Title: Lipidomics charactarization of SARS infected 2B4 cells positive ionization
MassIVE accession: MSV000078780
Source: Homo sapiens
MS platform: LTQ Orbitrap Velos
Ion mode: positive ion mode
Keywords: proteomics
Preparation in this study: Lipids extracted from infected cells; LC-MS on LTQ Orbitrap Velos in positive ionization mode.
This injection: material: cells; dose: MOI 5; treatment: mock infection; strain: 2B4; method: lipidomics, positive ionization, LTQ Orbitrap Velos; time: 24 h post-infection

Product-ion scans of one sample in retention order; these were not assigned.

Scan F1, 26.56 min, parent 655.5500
# ++ 10-50%
142.9967,145.0057,157.0249,159.0341,161.0364,169.0192,171.0336,173.0525,183.0340,185.0515,186.0473,187.0511,199.0659,200.0661,201.0785,202.0836,211.0675,213.0782,214.1007,227.0822,267.1815,268.1841,296.1438,313.1680,314.1960,371.2311,520.3077,521.3351,580.5087,599.3528,637.4214
# +++ above 50% of base peak
341.2578,342.2563,369.2401,370.2281,655.5408

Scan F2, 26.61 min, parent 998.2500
# + below 10%
237.1571,340.0020,341.1597,341.9805,625.1840,640.1904,641.3442,980.0511,981.7527
# ++ 10-50%
623.2098,642.2892,981.0815
# +++ above 50% of base peak
622.1980,624.2123

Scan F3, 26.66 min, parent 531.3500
# + below 10%
133.0644,211.0511,269.1293,270.2780,305.0913,306.0976,307.1093,361.1550,456.2685,474.2826,475.3142,513.3481
# ++ 10-50%
119.0852,213.0305,269.0928,325.1552,345.1602,362.1584,363.1636,417.2171,418.2207,419.1917,419.2307,475.2550
# +++ above 50% of base peak
401.2225,457.2851

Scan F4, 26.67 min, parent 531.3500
# + below 10%
325.1486,418.2349,419.2274,457.3127,473.3338,475.9594,514.1066
# ++ 10-50%
474.3266,475.2648
# +++ above 50% of base peak
513.3365

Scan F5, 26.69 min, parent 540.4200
# + below 10%
102.0909,106.0860,109.1006,115.0751,125.0592,139.0747,153.0904,167.1065,272.2844,281.1730,289.2924,290.2937,295.1897,296.1927,297.1703,298.3088,316.2838,338.2314,339.2343,340.2110,344.2783,356.2412,357.2459,358.2210,380.1546,412.3012,413.3065,466.3504
# ++ 10-50%
195.1373,271.2816,288.2887,484.3616,521.4379,522.4061
# +++ above 50% of base peak
270.2782,540.4186

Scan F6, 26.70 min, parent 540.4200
# + below 10%
167.1250,195.1548,244.2503,272.2738,281.1841,289.3535,290.3429,295.2738,296.1771,297.1652,298.3009,304.3220,316.2781,344.2958,345.3206,356.2647,357.2942,358.2522,373.0214,374.1628,380.2786,414.3514,422.2589,466.3721,483.2559,485.3254,494.5343,496.4904,512.4805
# ++ 10-50%
271.2734,288.2974,523.4148
# +++ above 50% of base peak
270.2724,484.3944,521.4919,522.4476

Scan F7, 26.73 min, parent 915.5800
# + below 10%
259.1822,260.2015,295.3254,296.2011,342.3264,343.2855,369.2473,371.2921,493.4943,539.2405,540.3499,541.2338,563.4263,631.3470,635.3619,636.5605,639.4792,647.5546,656.5387,673.7497,774.6365,803.5956,845.7474,859.5700,869.6808,871.6520,872.6227,879.6500,886.9600,898.7651
# ++ 10-50%
370.3569,653.6412,654.5967,897.7275
# +++ above 50% of base peak
655.5965

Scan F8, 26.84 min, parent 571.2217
# + below 10%
283.1934,311.2540,459.2186,514.3234,535.2570,552.4835,554.7354,563.0112
# ++ 10-50%
197.1021,339.9449,515.3030
# +++ above 50% of base peak
554.0729

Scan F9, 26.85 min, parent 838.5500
# + below 10%
183.9954,639.5646,651.5786,654.1926,740.5782,820.5662
# ++ 10-50%
627.5545,652.6159
# +++ above 50% of base peak
653.5389

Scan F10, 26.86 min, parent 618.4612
# + below 10%
184.0538,265.3177,277.1861,279.2943,280.1618,303.1572,315.3449,327.3404,329.2742,335.3462,337.3262,341.3534,343.3688,363.2120,419.3305,455.4038,460.3673,476.3012,489.3616,529.4293,543.5187,544.4645,545.4344,558.4461,561.6114,562.4495,572.5032,581.7650,582.6674,583.5158,599.6589,609.2334
# ++ 10-50%
342.2514,531.3586
# +++ above 50% of base peak
600.4609,601.3907

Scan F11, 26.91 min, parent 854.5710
# + below 10%
184.9979,377.2961,419.2626,570.3980,577.6408,579.5453,581.5368,597.2787,610.4124,627.5023,628.6109,654.6849,669.6485,713.5822,716.5821,725.1909,756.5889,781.6032,794.6089,795.6681,796.6091,798.7328,799.5760,817.5878,818.7032,819.6415,820.6889,854.5701
# ++ 10-50%
184.0083,259.1182,526.3226,655.6888,835.6080,837.5941
# +++ above 50% of base peak
544.3671,836.6269

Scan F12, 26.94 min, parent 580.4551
# + below 10%
237.0571,271.2580,281.0957,337.1767,398.3281,524.4253,547.5273,563.4283
# ++ 10-50%
562.4681
# +++ above 50% of base peak
270.2497

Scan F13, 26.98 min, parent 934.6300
# + below 10%
281.0214,284.0244,354.2907,382.1872,605.5824,651.7273,652.6558,654.5966,659.4678,675.5579,676.4904,692.6125,693.4902,731.5488,738.5871,749.5475,774.5495,787.5411,805.1661,841.6918,843.6734,862.7144,864.5212,874.5920,879.6837,888.2944,898.6946,899.6906,917.7516,926.0931
# ++ 10-50%
282.9843,673.6703,878.6536,905.6061,916.6259
# +++ above 50% of base peak
674.6498

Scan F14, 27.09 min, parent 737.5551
# + below 10%
263.9085,265.2503,319.2551,361.2566,379.3842,449.4302,453.4011,455.3126,483.3467,553.3055,578.5609,583.5196,596.5133,625.3388,650.4040,677.4481,679.0233,691.4623,702.4500,705.4208,707.4833,728.7189
# ++ 10-50%
185.0948,263.1622,377.2935,380.3203,475.2314,551.6298,601.3984,639.5491,681.3683,701.5147,720.6193
# +++ above 50% of base peak
183.9908,552.5958,719.5265

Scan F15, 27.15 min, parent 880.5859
# + below 10%
552.2461,572.4614,579.6396,602.9123,605.6129,606.4968,607.4906,625.7177,627.7998,651.6778,681.6375,695.5598,704.3275,742.3921,746.5430,751.5674,782.7103,789.5430,820.9484,821.6257,824.4783,834.7119,844.3906,846.6241,857.6876,864.8688,868.7012
# ++ 10-50%
184.0261,283.0269,577.6552,621.6508,793.5614,845.6285,863.5837
# +++ above 50% of base peak
570.3969,862.5490

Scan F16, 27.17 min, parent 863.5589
# + below 10%
183.9809,460.9534,579.3798,581.3482,583.3591,604.5420,611.3682,623.5347,629.6260,648.5075,653.5934,665.2939,677.6625,679.6489,765.7408,776.6479,791.6768,803.7859,807.4637,817.6569,828.5590,833.5214,844.9715,846.7047
# ++ 10-50%
510.5006,511.4882,539.2971,603.5430,649.5745,651.6325,819.6707,827.6299,834.6849
# +++ above 50% of base peak
652.5733,678.5643,845.6584

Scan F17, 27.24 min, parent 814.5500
# + below 10%
183.9928,342.2896,594.3517,603.5594,630.3211,673.4816,716.5828,778.5633,796.5753
# ++ 10-50%
627.5773,628.6136
# +++ above 50% of base peak
629.5474

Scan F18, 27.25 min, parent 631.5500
# + below 10%
147.0558,159.0640,161.0724,164.0950,173.0751,177.0993,187.0867,189.1055,190.1091,201.0978,203.1181,215.1291,327.2359,344.2650,538.5253,557.5255,575.4116,613.5170
# ++ 10-50%
145.0360,163.0848,175.0796,267.2213,268.2284,271.2043,272.2084,289.2214,290.2152,328.2411,341.2892,342.2838,343.2751,347.2497,556.5472,574.5876
# +++ above 50% of base peak
345.2534,346.2497

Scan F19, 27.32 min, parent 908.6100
# + below 10%
281.0136,287.0504,341.3216,468.4935,494.3545,536.2498,540.2991,625.5695,652.5178,711.9288,717.4972,724.9115,741.6407,748.8447,835.5283,836.7547,849.6308,852.6865,862.6059,874.2224,880.7988,897.2064
# ++ 10-50%
283.0928,626.6033,628.6494,647.5427,649.5897,712.7527,723.5892,873.3591,878.6365,891.6321
# +++ above 50% of base peak
648.5770,650.5584,879.6751,890.6263

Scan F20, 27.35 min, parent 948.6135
# + below 10%
275.1440,341.3258,484.2294,527.3061,583.4739,627.6306,639.5442,651.4298,654.5372,672.5441,689.4547,707.2650,772.5681,809.6838,902.6179,903.9755,905.9988,907.7090,912.6672,917.5074,922.0074,942.8769
# ++ 10-50%
577.6431,653.5165,688.4998,763.4700,801.5410,857.6327,875.5035,892.6420,904.7494,913.6003
# +++ above 50% of base peak
629.5972,819.4302,930.6555,931.6803

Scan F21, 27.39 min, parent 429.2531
# + below 10%
309.2845,317.1275,318.9446,327.2264,340.9936,374.1966,410.3685,411.3166
# +++ above 50% of base peak
373.1806

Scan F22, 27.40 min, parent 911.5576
# + below 10%
259.1488,264.9381,283.8889,627.2955,649.5491,650.5627,652.1835,669.5554,893.5621
# ++ 10-50%
282.9402,629.5692
# +++ above 50% of base peak
651.5325

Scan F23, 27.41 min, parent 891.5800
# + below 10%
341.2803,346.3268,407.4281,505.2513,506.3044,507.1644,524.6859,539.4422,576.4066,584.4099,585.5359,594.4853,606.4161,607.3640,611.4291,671.5521,695.6332,706.6719,760.7084,804.2828,819.7646,831.7364,835.4207,845.6616,848.6631,855.5197,856.5309,863.5981,874.6072,875.9529
# ++ 10-50%
629.6066,630.6101,862.6270,873.5648,891.5820
# +++ above 50% of base peak
631.5810

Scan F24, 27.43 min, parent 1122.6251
# + below 10%
475.3016,493.2427,609.4440,625.4689,705.5066,741.3888,759.4678,777.4676,817.4731,858.6893,873.4987,891.5591,909.4785,1007.5908,1104.4004
# ++ 10-50%
289.1469,573.3084,989.5629,1105.6536
# +++ above 50% of base peak
857.4814

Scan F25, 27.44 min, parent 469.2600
# + below 10%
363.2358,367.2230,412.3248,423.3948,434.3878,451.3665,452.3474
# ++ 10-50%
413.2413
# +++ above 50% of base peak
399.2044,433.3124

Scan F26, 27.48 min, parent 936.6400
# + below 10%
282.9715,527.3751,528.3522,529.3849,584.4472,585.3802,638.3185,639.3807,640.5706,641.4727,654.6463,675.5557,677.5051,693.3747,731.4604,788.6549,805.7153,844.6131,862.7338,863.6556,918.7228,919.6768,936.6522
# ++ 10-50%
676.5529,694.3927,695.3651,732.4356,733.4567,749.6573,750.4897,789.5304,806.6079,807.4858,845.5919,901.6520
# +++ above 50% of base peak
751.4436

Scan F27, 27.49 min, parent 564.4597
# + below 10%
265.1317,288.3575,332.3775,382.2495,458.2799,508.3850,518.4559,547.4826
# ++ 10-50%
321.1972
# +++ above 50% of base peak
270.2790,546.4818

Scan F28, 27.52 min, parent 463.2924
# + below 10%
197.0199,327.2277,345.2380,381.2158,397.3064,409.3049,433.2821,445.2821
# ++ 10-50%
363.2043,427.3162
# +++ above 50% of base peak
463.2921

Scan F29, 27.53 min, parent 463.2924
# + below 10%
184.0479,196.9798,268.1893,327.3734,363.8163,379.2546,381.3069,406.3107,425.4104,433.2945,435.3798,446.2123
# ++ 10-50%
407.2590,445.3489
# +++ above 50% of base peak
363.1944,427.3393

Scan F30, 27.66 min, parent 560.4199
# + below 10%
218.2724,239.0950,270.2892,272.0335,282.3120,289.2245,291.2560,301.1769,397.3389,417.2811,422.3432,426.3876,436.0667,457.7103,458.3731,473.5037,486.3391,487.2871,503.4608,505.0896,506.0971,513.5900,516.4022,518.4351,522.4590,525.4192,530.4628,532.3882,551.6000
# ++ 10-50%
251.1636,500.4014,514.4438,524.3284,543.3597
# +++ above 50% of base peak
504.3443,542.4033
